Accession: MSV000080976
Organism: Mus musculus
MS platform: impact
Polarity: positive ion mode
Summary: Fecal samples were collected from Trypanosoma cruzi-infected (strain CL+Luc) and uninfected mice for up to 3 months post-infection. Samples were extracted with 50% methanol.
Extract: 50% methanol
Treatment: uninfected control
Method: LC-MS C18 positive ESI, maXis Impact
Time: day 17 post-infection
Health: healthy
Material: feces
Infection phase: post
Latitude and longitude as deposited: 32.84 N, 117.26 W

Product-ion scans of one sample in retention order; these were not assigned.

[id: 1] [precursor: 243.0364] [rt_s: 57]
116.0546 : 7
120.0856 : 6
127.0544 : 11
134.0657 : 18
144.0498 : 9
162.0596 : 100
163.0621 : 7
164.0376 : 3
172.0121 : 6
190.0206 : 10
199.0451 : 4
208.0331 : 15
226.0424 : 8
236.0264 : 6

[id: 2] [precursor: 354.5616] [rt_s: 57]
110.0762 : 19
120.0844 : 45
132.1069 : 12
136.0814 : 13
162.0591 : 100
166.0914 : 39
199.0446 : 31
208.0486 : 67
219.9980 : 22
226.0424 : 13
230.0429 : 12
238.0061 : 30
254.0401 : 16
256.0159 : 12

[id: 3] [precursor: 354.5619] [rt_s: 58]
98.9807 : 11
120.0855 : 69
132.1053 : 16
134.0647 : 15
136.0799 : 11
162.0600 : 100
163.0632 : 12
166.0916 : 30
199.0441 : 35
208.0486 : 44
219.9952 : 16
238.0085 : 27
254.0373 : 12
256.0175 : 11

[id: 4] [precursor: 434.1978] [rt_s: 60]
120.0859 : 17
127.0915 : 14
137.0508 : 41
152.0607 : 25
153.0451 : 14
166.0914 : 13
169.1019 : 38
201.0737 : 23
257.1998 : 9
289.1731 : 9
323.1600 : 16
392.1830 : 18
416.1799 : 12
434.1923 : 100

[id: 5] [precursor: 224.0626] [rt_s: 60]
106.0703 : 5
116.0545 : 12
120.0856 : 6
132.0869 : 3
134.0649 : 26
144.0499 : 21
162.0596 : 100
163.0638 : 5
164.0395 : 8
178.0788 : 3

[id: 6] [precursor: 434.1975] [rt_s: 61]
120.0857 : 12
127.0922 : 12
137.0502 : 18
152.0620 : 21
153.0462 : 10
166.0908 : 10
169.1013 : 32
201.0742 : 29
272.1476 : 7
289.1716 : 7
323.1603 : 13
392.1822 : 15
416.1795 : 9
434.1915 : 100

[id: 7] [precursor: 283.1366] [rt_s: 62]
74.0655 : 12
103.0594 : 12
120.0863 : 100
123.0485 : 17
123.0962 : 11
132.0872 : 11
136.0811 : 50
146.0647 : 55
147.0501 : 12
152.0615 : 92
153.0449 : 43
165.0581 : 31
177.0600 : 13
188.0756 : 37

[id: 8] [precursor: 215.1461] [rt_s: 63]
70.0720 : 31
72.0871 : 25
84.0867 : 8
84.9657 : 9
116.0758 : 100
125.0763 : 5

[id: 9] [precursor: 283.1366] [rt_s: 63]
84.0873 : 11
103.0592 : 13
118.0709 : 10
120.0856 : 100
123.0489 : 14
123.0961 : 12
136.0818 : 24
146.0634 : 31
150.0821 : 9
152.0611 : 46
153.0463 : 36
159.0961 : 12
165.0621 : 15
188.0744 : 27

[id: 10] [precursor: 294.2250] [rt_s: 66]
72.0871 : 10
100.0798 : 4
107.0539 : 37
108.0574 : 4
120.0848 : 6
149.0650 : 9
206.1215 : 100
207.1253 : 11
277.1943 : 12

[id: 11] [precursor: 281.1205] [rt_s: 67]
70.0714 : 5
103.0594 : 11
110.0816 : 4
120.0858 : 100
130.0928 : 5
136.0792 : 8
145.0334 : 4
146.0653 : 9
150.0837 : 5
151.0833 : 5
151.1254 : 10
152.0602 : 6
235.1829 : 8
236.1904 : 4

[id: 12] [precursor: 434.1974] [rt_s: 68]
127.0910 : 16
153.0454 : 6
159.0631 : 9
169.1013 : 48
183.1176 : 6
201.0732 : 32
257.2013 : 10
272.1458 : 9
306.1320 : 10
323.1600 : 19
374.1721 : 8
392.1815 : 20
416.1812 : 9
434.1913 : 100

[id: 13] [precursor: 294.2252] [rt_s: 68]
72.0869 : 7
107.0542 : 33
120.0857 : 3
149.0640 : 7
206.1213 : 100
207.1239 : 12
277.1935 : 9

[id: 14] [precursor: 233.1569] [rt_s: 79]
72.0900 : 9
74.0659 : 97
84.0509 : 12
84.0861 : 9
86.1019 : 100
87.1057 : 8
110.0740 : 6
130.0910 : 6
132.1065 : 48
142.1278 : 12
146.0638 : 8
162.0658 : 6
169.1400 : 7
187.1498 : 11

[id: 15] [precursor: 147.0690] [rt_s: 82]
72.0872 : 6
84.0854 : 8
91.0600 : 24
92.0617 : 5
103.0600 : 7
105.0505 : 20
107.0521 : 12
112.1178 : 5
117.0624 : 13
118.0692 : 19
128.0539 : 100
129.0520 : 24

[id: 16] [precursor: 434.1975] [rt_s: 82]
127.0914 : 39
159.0629 : 15
169.1011 : 100
170.1029 : 12
201.0734 : 66
240.1745 : 17
257.2003 : 24
272.1464 : 17
289.1722 : 15
306.1339 : 23
323.1594 : 33
374.1711 : 15
392.1805 : 43
416.1806 : 22

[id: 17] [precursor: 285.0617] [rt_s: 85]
118.0706 : 27
132.0847 : 13
136.0180 : 8
137.0488 : 8
142.0708 : 10
144.0858 : 30
146.0644 : 100
151.0632 : 8
152.0612 : 10
153.0451 : 52
154.0285 : 9
159.0963 : 21
170.0651 : 12
188.0750 : 65

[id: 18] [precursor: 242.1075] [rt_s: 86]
70.0726 : 6
82.0345 : 4
84.0507 : 10
84.0852 : 7
99.0491 : 6
110.0284 : 10
110.0752 : 7
120.0841 : 4
127.0549 : 100
130.0909 : 7
146.0620 : 5
219.0242 : 4

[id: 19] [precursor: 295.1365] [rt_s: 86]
84.0875 : 10
103.0600 : 11
120.0857 : 100
121.0885 : 17
149.0642 : 9
152.0615 : 7
162.0583 : 7
166.0779 : 16
205.0014 : 7
206.1201 : 22
207.1251 : 7
220.1377 : 8
223.0181 : 7
277.1936 : 5

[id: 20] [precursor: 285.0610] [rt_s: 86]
118.0693 : 19
130.0686 : 7
132.0856 : 13
137.0508 : 9
143.0740 : 7
144.0855 : 25
146.0643 : 100
153.0445 : 38
154.0311 : 8
157.0801 : 7
159.0970 : 28
188.0737 : 98
203.9992 : 9
221.1287 : 7

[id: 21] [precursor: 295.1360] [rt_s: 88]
84.0871 : 8
103.0572 : 9
107.0538 : 10
120.0850 : 100
121.0903 : 5
130.0908 : 6
149.0288 : 5
149.0626 : 6
152.0641 : 10
162.0595 : 4
166.0760 : 36
206.1201 : 21
222.0149 : 6
277.1956 : 5

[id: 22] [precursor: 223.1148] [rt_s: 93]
91.0539 : 6
107.0545 : 8
120.0855 : 55
128.0530 : 29
137.0291 : 6
143.0761 : 6
146.0648 : 100
148.0428 : 8
160.1025 : 7
162.0580 : 6
185.0872 : 10
186.0944 : 10
206.1223 : 6

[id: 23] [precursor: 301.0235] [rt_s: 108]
84.0867 : 5
86.1020 : 6
107.0671 : 12
108.0733 : 29
128.0067 : 7
146.0153 : 5
185.0870 : 41
186.0944 : 100
187.0979 : 9
204.0344 : 11
206.0310 : 5
219.0452 : 7
221.0613 : 59
223.0603 : 17

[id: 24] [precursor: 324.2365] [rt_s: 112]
72.0880 : 8
136.0811 : 4
137.0638 : 68
138.0669 : 7
178.0881 : 4
179.0754 : 9
236.0808 : 4
236.1303 : 100
237.1331 : 17
237.1668 : 4
307.2023 : 18

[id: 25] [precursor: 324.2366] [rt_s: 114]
72.0874 : 9
100.0817 : 5
110.0759 : 4
129.1426 : 4
131.0845 : 4
132.0846 : 5
136.0833 : 4
137.0644 : 83
138.0678 : 6
179.0722 : 7
236.1324 : 100
237.1382 : 11
250.1487 : 4
307.2060 : 17

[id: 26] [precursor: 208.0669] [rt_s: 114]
84.0863 : 5
116.0531 : 8
134.0637 : 7
144.0488 : 36
146.0670 : 10
148.0443 : 15
149.0636 : 5
162.0594 : 100
163.0616 : 7
174.9890 : 12

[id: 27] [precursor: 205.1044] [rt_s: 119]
115.0595 : 16
117.0629 : 12
118.0702 : 96
119.0715 : 7
130.0698 : 25
132.0858 : 29
142.0697 : 30
143.0776 : 52
144.0849 : 50
146.0646 : 100
147.0678 : 6
159.0966 : 14
170.0646 : 20
188.0764 : 15

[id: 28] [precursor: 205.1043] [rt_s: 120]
115.0589 : 18
117.0637 : 14
118.0702 : 92
130.0699 : 18
132.0855 : 28
142.0698 : 22
143.0776 : 44
144.0855 : 43
146.0648 : 100
147.0684 : 7
155.0652 : 7
159.0961 : 16
170.0649 : 19
188.0744 : 15

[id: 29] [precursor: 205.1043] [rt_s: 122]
91.0602 : 7
115.0589 : 18
117.0632 : 13
118.0699 : 99
130.0699 : 23
132.0853 : 31
142.0697 : 26
143.0773 : 45
144.0851 : 49
146.0645 : 100
147.0680 : 6
159.0965 : 18
170.0646 : 21
188.0750 : 17

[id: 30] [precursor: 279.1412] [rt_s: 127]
70.0721 : 13
91.0600 : 16
114.0610 : 7
116.0755 : 29
118.0891 : 6
119.0531 : 30
120.0861 : 3
123.0826 : 5
130.0664 : 5
136.0802 : 100
137.0820 : 8
141.1031 : 3
161.0205 : 3

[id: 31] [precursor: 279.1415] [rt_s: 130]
70.0719 : 4
91.0595 : 16
100.0800 : 8
116.0749 : 21
118.0911 : 7
119.0538 : 21
136.0804 : 100
137.0875 : 5

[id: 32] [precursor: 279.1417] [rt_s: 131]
70.0712 : 5
91.0598 : 17
100.0803 : 9
110.0753 : 4
116.0752 : 27
118.0920 : 7
119.0542 : 25
123.0848 : 3
136.0801 : 100
137.0849 : 7

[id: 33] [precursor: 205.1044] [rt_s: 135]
91.0599 : 7
115.0591 : 17
117.0637 : 13
118.0700 : 99
130.0698 : 19
132.0856 : 32
142.0697 : 24
143.0775 : 50
144.0852 : 49
146.0646 : 100
147.0684 : 7
159.0962 : 18
170.0646 : 18
188.0751 : 14

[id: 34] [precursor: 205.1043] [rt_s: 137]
91.0599 : 7
115.0591 : 18
117.0633 : 13
118.0700 : 95
130.0699 : 17
132.0855 : 30
142.0700 : 22
143.0773 : 47
144.0850 : 48
146.0648 : 100
147.0681 : 6
159.0963 : 17
170.0646 : 20
188.0746 : 17

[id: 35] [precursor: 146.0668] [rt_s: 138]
84.0854 : 7
86.1024 : 12
90.0528 : 7
91.0602 : 100
92.0620 : 7
115.0586 : 18
116.0657 : 10
117.0626 : 91
118.0689 : 79
119.0716 : 8
128.0585 : 8
143.0766 : 46
144.0849 : 33
146.0665 : 9

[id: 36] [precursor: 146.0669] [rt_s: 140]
84.0862 : 4
89.0441 : 7
90.0512 : 9
91.0596 : 100
92.0631 : 9
115.0587 : 14
116.0597 : 7
117.0621 : 65
118.0689 : 45
119.0714 : 5
122.0243 : 4
143.0778 : 25
144.0842 : 35

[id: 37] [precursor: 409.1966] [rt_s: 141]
144.0849 : 5
146.0645 : 27
147.0687 : 3
159.0967 : 5
188.0741 : 100
189.0777 : 12
205.1010 : 20
206.1037 : 3

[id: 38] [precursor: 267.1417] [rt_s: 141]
74.0664 : 15
84.0862 : 7
103.0589 : 8
110.0765 : 10
113.9704 : 7
117.0642 : 6
120.0859 : 100
121.0886 : 8
146.0643 : 20
156.0834 : 8
158.1020 : 6
159.0956 : 9
166.0911 : 14
188.0707 : 7

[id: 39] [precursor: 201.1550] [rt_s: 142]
86.1020 : 8
115.0582 : 25
117.0616 : 22
118.0694 : 100
130.0696 : 25
132.0846 : 29
142.0706 : 25
143.0779 : 55
144.0848 : 40
146.0655 : 70
159.0964 : 10
170.0645 : 14
176.9826 : 8
188.0696 : 8

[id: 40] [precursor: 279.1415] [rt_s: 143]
70.0718 : 5
91.0600 : 16
100.0810 : 7
116.0760 : 29
118.0918 : 5
119.0536 : 18
123.0841 : 10
136.0805 : 100
137.0836 : 6

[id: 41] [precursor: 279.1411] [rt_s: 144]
70.0716 : 5
91.0592 : 15
100.0813 : 5
107.0550 : 3
116.0752 : 25
118.0915 : 4
119.0540 : 19
123.0842 : 9
136.0806 : 100
137.0837 : 6

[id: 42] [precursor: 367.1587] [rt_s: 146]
110.0763 : 14
130.0709 : 20
144.0854 : 45
146.0653 : 51
147.0696 : 12
156.0854 : 34
170.0632 : 12
183.0966 : 13
188.0751 : 100
218.0680 : 12
229.1042 : 27
258.1171 : 13
276.1300 : 15
332.1166 : 19

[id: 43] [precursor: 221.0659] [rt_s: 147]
84.0864 : 6
86.1006 : 5
105.0756 : 4
107.0647 : 20
108.0729 : 72
110.0779 : 5
131.0716 : 5
146.0691 : 8
159.0833 : 7
169.0680 : 5
170.0744 : 7
185.0860 : 90
186.0936 : 100
221.0629 : 30

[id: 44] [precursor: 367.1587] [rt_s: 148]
110.0761 : 37
118.0698 : 16
130.0693 : 25
132.0857 : 15
144.0861 : 50
146.0652 : 73
156.0837 : 28
188.0748 : 100
218.0695 : 18
229.1005 : 31
230.0847 : 19
258.1140 : 18
276.1275 : 12
332.1160 : 27

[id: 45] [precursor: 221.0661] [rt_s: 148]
81.0643 : 5
84.0867 : 5
86.1026 : 4
107.0656 : 32
108.0736 : 83
109.0760 : 5
159.0840 : 8
168.0605 : 4
169.0676 : 7
170.0742 : 6
185.0868 : 82
186.0943 : 100
187.0948 : 6
221.0624 : 22

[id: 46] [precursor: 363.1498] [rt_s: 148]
86.0392 : 18
110.0768 : 23
130.0650 : 7
130.0894 : 8
136.0813 : 10
144.0868 : 10
146.0637 : 13
156.0828 : 10
188.0745 : 11
260.1066 : 41
278.1164 : 49
279.1209 : 8
304.0955 : 100
305.0988 : 14

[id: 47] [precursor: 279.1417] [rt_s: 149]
70.0717 : 5
91.0597 : 17
116.0758 : 28
119.0540 : 21
136.0806 : 100
137.0840 : 6

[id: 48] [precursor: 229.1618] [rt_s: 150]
69.0745 : 5
70.0720 : 18
72.0872 : 7
84.0856 : 12
86.1024 : 86
110.0770 : 6
116.0756 : 100
130.0915 : 9
142.1288 : 4
144.0834 : 4
147.1188 : 4
175.1242 : 5
187.1465 : 4
209.1354 : 4

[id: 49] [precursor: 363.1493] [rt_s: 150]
86.0401 : 11
86.1000 : 7
110.0766 : 19
111.0601 : 6
113.0766 : 8
146.0654 : 10
150.0578 : 6
188.0753 : 7
219.0830 : 7
233.0966 : 6
260.1080 : 33
278.1169 : 29
304.0955 : 100
305.0967 : 11

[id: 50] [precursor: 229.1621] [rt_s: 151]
69.0777 : 4
70.0716 : 37
84.0842 : 3
86.1021 : 73
110.0769 : 8
116.0752 : 100
117.0786 : 5
130.0701 : 3

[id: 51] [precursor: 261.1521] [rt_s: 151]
70.0709 : 6
84.0502 : 100
84.0872 : 16
86.1025 : 69
120.0846 : 10
130.0545 : 23
132.0864 : 8
132.1069 : 21
142.0543 : 17
146.0648 : 9
152.1100 : 7
170.1203 : 9
198.1178 : 30
244.1217 : 10

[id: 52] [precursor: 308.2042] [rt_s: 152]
84.0857 : 8
86.1019 : 5
110.0773 : 8
120.0868 : 5
129.1063 : 5
137.1118 : 57
146.0657 : 5
220.1844 : 8
221.1694 : 28
262.1974 : 8
264.2115 : 43
265.2119 : 6
266.1894 : 23
308.2006 : 100

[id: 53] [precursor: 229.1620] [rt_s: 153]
69.0761 : 6
70.0715 : 28
86.1023 : 60
110.0754 : 5
116.0758 : 100
117.0797 : 3

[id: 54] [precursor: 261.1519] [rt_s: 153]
84.0504 : 100
84.0861 : 23
86.1022 : 100
110.0767 : 10
130.0552 : 33
132.0861 : 14
132.1071 : 35
142.0557 : 29
152.1114 : 14
159.0979 : 18
170.0652 : 18
170.1229 : 10
198.1160 : 33
244.1234 : 14

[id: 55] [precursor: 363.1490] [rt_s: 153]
86.0404 : 19
86.1031 : 7
110.0765 : 12
111.0625 : 5
156.0850 : 5
176.0781 : 5
178.1384 : 5
232.1101 : 5
260.1065 : 43
261.1069 : 8
278.1165 : 41
279.1177 : 5
304.0959 : 100
305.0995 : 18

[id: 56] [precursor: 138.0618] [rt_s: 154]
78.0400 : 32
79.0477 : 20
80.0559 : 3
95.0421 : 4
96.0497 : 24
106.0356 : 2
108.0494 : 7
109.0545 : 3
111.0370 : 3
122.0283 : 2
124.0436 : 11
138.0597 : 100

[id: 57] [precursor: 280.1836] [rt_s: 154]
70.0709 : 38
84.0870 : 39
86.1015 : 27
116.0759 : 27
119.0549 : 23
129.1067 : 37
130.0919 : 50
136.0761 : 100
137.0653 : 22
142.1275 : 28
147.1173 : 45
171.1173 : 23
187.1485 : 77
248.1633 : 30

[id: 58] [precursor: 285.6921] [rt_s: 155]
70.0715 : 21
84.0868 : 15
86.1021 : 11
129.1071 : 13
130.0913 : 22
136.0666 : 100
137.0654 : 24
141.1072 : 25
143.0864 : 10
147.1174 : 18
169.1010 : 30
218.1528 : 10
231.1560 : 7
240.1365 : 13

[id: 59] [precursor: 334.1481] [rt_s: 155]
72.0868 : 6
84.0490 : 6
84.0868 : 5
86.1031 : 11
110.0762 : 8
130.0694 : 14
132.0859 : 29
142.0698 : 6
144.0857 : 24
156.0798 : 6
159.0964 : 100
160.0993 : 8
170.0640 : 21
317.1178 : 7

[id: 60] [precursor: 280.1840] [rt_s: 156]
70.0709 : 59
74.0666 : 22
84.0869 : 57
86.1020 : 39
101.0759 : 22
129.1066 : 57
130.0916 : 57
136.0797 : 64
142.1273 : 29
143.1234 : 24
147.1173 : 46
171.1188 : 22
187.1478 : 100
248.1641 : 45

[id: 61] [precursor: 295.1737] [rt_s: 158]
84.0856 : 33
86.1018 : 100
110.0765 : 18
120.0858 : 33
123.0486 : 18
129.1074 : 20
130.0924 : 37
136.0794 : 56
137.0653 : 24
147.1174 : 40
155.1201 : 18
165.0604 : 44
206.1210 : 18
236.1312 : 17

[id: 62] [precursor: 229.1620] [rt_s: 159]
70.0714 : 29
72.0873 : 15
86.1020 : 53
116.0755 : 100
117.0786 : 4

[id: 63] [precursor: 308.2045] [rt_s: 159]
84.0876 : 5
110.0767 : 4
137.1118 : 66
138.1147 : 4
150.1207 : 4
220.1849 : 8
221.1689 : 27
222.1718 : 3
222.2003 : 5
262.1945 : 9
264.2103 : 45
265.2152 : 5
266.1896 : 24
308.2005 : 100

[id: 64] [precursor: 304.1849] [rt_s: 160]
85.0340 : 50
97.0707 : 17
100.0813 : 64
115.0810 : 16
125.0646 : 100
132.1066 : 16
137.1131 : 20
143.0748 : 32
144.1064 : 17
145.1013 : 19
146.0855 : 23
227.0940 : 20
245.1053 : 13
264.2100 : 15

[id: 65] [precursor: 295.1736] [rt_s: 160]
84.0867 : 32
86.1025 : 100
107.0551 : 13
110.0755 : 11
124.0446 : 13
129.1065 : 29
130.0918 : 43
136.0802 : 43
137.0642 : 26
147.1176 : 45
165.0589 : 20
182.0855 : 14
206.1207 : 16
246.1861 : 18

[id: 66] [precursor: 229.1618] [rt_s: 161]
70.0718 : 31
72.0871 : 15
86.1021 : 48
116.0757 : 100
117.0789 : 3

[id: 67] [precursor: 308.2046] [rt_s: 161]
84.0867 : 5
137.1121 : 100
138.1155 : 9
205.1733 : 6
220.1845 : 12
221.1690 : 42
222.1726 : 5
222.2000 : 7
262.1949 : 17
264.2106 : 73
265.2140 : 13
266.1897 : 36
267.1937 : 6
290.1907 : 7

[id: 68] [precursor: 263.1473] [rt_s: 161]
70.0714 : 51
84.0867 : 20
86.1020 : 19
110.0770 : 13
120.0858 : 34
129.1059 : 13
130.0927 : 12
132.0860 : 12
136.0820 : 13
137.0640 : 100
159.0962 : 13
170.0648 : 55
177.0581 : 12
188.0740 : 21

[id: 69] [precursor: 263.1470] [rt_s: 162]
70.0721 : 100
84.0505 : 27
84.0856 : 20
86.1014 : 31
110.0754 : 38
120.0847 : 50
130.0916 : 19
132.0856 : 13
137.0643 : 73
142.0700 : 19
145.0332 : 23
170.0648 : 88
177.0584 : 13
188.0746 : 31

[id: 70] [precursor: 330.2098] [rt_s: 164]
70.0721 : 31
84.0866 : 11
86.1025 : 32
110.0766 : 74
116.0754 : 13
129.1092 : 7
130.0931 : 16
147.1162 : 10
156.0816 : 13
169.1000 : 8
217.1230 : 100
282.1851 : 78
283.1877 : 9
328.1913 : 37

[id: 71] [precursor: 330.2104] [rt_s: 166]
70.0717 : 61
72.0859 : 12
84.0866 : 13
86.1026 : 36
110.0765 : 70
130.0914 : 13
136.0818 : 19
156.0803 : 13
171.1164 : 10
217.1217 : 100
229.1604 : 33
282.1848 : 68
283.1808 : 11
328.1906 : 32

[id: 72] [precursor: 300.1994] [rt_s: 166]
70.0718 : 76
84.0507 : 15
84.0867 : 25
86.1032 : 20
110.0759 : 43
129.1091 : 15
130.0920 : 21
136.0680 : 56
137.0508 : 16
141.1082 : 26
147.1175 : 25
175.1222 : 16
187.1118 : 13
229.1597 : 100

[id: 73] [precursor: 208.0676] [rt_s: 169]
116.0542 : 13
134.0647 : 16
144.0491 : 26
148.0437 : 7
162.0594 : 100
163.0624 : 6

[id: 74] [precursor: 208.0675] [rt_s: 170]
116.0545 : 14
134.0647 : 17
144.0493 : 28
148.0440 : 8
162.0596 : 100
163.0628 : 6

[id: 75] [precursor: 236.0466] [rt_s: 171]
116.0558 : 11
120.0856 : 13
133.0573 : 30
134.0644 : 19
144.0502 : 21
160.0439 : 13
161.0521 : 57
162.0604 : 100
163.0642 : 8
176.0742 : 13
178.0552 : 46
210.0453 : 13
220.0299 : 10
228.0556 : 13

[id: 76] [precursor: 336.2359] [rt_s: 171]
107.0545 : 24
114.0962 : 4
149.0646 : 7
171.1529 : 4
206.1216 : 100
207.1244 : 11

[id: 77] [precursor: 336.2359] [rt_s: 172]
100.0806 : 3
107.0544 : 30
114.0959 : 4
149.0643 : 9
162.0590 : 4
171.1541 : 4
206.1213 : 100
207.1249 : 10
336.2311 : 16

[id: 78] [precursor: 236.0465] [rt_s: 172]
110.0755 : 7
116.0561 : 9
133.0587 : 9
134.0639 : 17
144.0483 : 16
146.0660 : 6
161.0513 : 18
162.0599 : 100
163.0622 : 11
178.0547 : 10
208.0114 : 8
210.0470 : 7
220.0313 : 7
226.0197 : 6

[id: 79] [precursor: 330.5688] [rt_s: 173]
162.0596 : 100
163.0630 : 10
190.0542 : 6
202.0224 : 9
210.0483 : 7
220.0319 : 10
229.1584 : 13
238.0430 : 12
246.0117 : 7
254.0369 : 6
256.0527 : 10
264.0213 : 18
282.0317 : 33
300.0413 : 5

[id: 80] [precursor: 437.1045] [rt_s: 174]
158.1008 : 3
162.0595 : 33
163.0631 : 4
190.0550 : 4
191.0741 : 5
208.0636 : 5
230.0461 : 100
231.0490 : 13
264.0217 : 8
282.0320 : 16
283.0348 : 3

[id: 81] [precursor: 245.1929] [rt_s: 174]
84.0876 : 9
86.1019 : 56
130.0919 : 7
134.0644 : 12
144.0493 : 13
155.1235 : 8
162.0599 : 100
174.0257 : 7
192.0380 : 12
202.0231 : 10
210.0487 : 23
220.0323 : 21
228.0577 : 11
238.0417 : 24

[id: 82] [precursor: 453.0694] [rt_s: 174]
86.1022 : 66
129.1080 : 12
132.1059 : 14
156.0791 : 12
162.0598 : 39
190.0541 : 14
208.0641 : 23
245.1172 : 11
245.1895 : 100
246.0141 : 18
246.1912 : 22
264.0220 : 22
282.0324 : 53
300.0434 : 14

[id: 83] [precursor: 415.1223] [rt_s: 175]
162.0596 : 100
163.0632 : 10
190.0539 : 24
208.0642 : 39
209.0672 : 5

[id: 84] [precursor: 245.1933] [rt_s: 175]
69.0774 : 7
84.0872 : 10
86.1025 : 100
87.1041 : 6
130.0917 : 7
144.0514 : 7
155.1212 : 6
162.0595 : 38
192.0381 : 5
209.1014 : 6
210.0468 : 7
220.0323 : 7
236.0266 : 7
238.0420 : 7

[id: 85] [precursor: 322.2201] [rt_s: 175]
86.1020 : 5
151.1278 : 48
152.1321 : 3
234.2007 : 8
235.1843 : 25
236.1868 : 4
236.2176 : 4
276.2104 : 12
278.2259 : 44
279.2295 : 8
280.1725 : 3
280.2057 : 19
320.1998 : 5
322.2159 : 100

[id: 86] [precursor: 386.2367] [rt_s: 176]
72.0866 : 6
86.1021 : 8
110.0760 : 81
111.0759 : 7
112.0921 : 7
130.0927 : 8
147.1172 : 13
156.0818 : 42
162.0605 : 8
338.2121 : 8
340.2265 : 54
341.2221 : 12
384.2166 : 17
386.2318 : 100

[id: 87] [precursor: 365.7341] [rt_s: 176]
70.0743 : 13
72.0866 : 16
100.0809 : 100
110.0761 : 34
120.0869 : 21
130.0906 : 31
136.0801 : 18
137.0651 : 55
162.0583 : 21
173.1332 : 18
179.0751 : 17
236.1340 : 45
250.1474 : 34
349.2193 : 19

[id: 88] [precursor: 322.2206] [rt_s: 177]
151.1283 : 61
152.1304 : 5
234.2015 : 7
235.1845 : 30
236.1849 : 4
236.2159 : 4
276.2098 : 12
278.1347 : 5
278.2265 : 53
279.2301 : 8
280.1758 : 4
280.2061 : 24
281.2088 : 4
322.2162 : 100

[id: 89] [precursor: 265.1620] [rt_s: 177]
70.0713 : 4
89.0438 : 3
91.0596 : 3
103.0604 : 12
110.0756 : 5
116.0759 : 20
117.0382 : 15
120.0860 : 100
121.0886 : 8
145.0330 : 87
146.0373 : 4
149.0647 : 17
177.0592 : 96
178.0638 : 9

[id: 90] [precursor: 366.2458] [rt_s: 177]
86.1024 : 5
100.0810 : 37
110.0775 : 10
120.0843 : 7
136.0824 : 7
137.0644 : 46
162.0597 : 6
179.0748 : 12
187.1500 : 5
236.1324 : 100
237.1370 : 17
250.1474 : 14
349.2169 : 7
366.2416 : 49

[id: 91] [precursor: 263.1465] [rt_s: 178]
70.0718 : 7
103.0596 : 11
116.0755 : 24
120.0858 : 100
121.0885 : 7
145.0332 : 10
177.0597 : 10
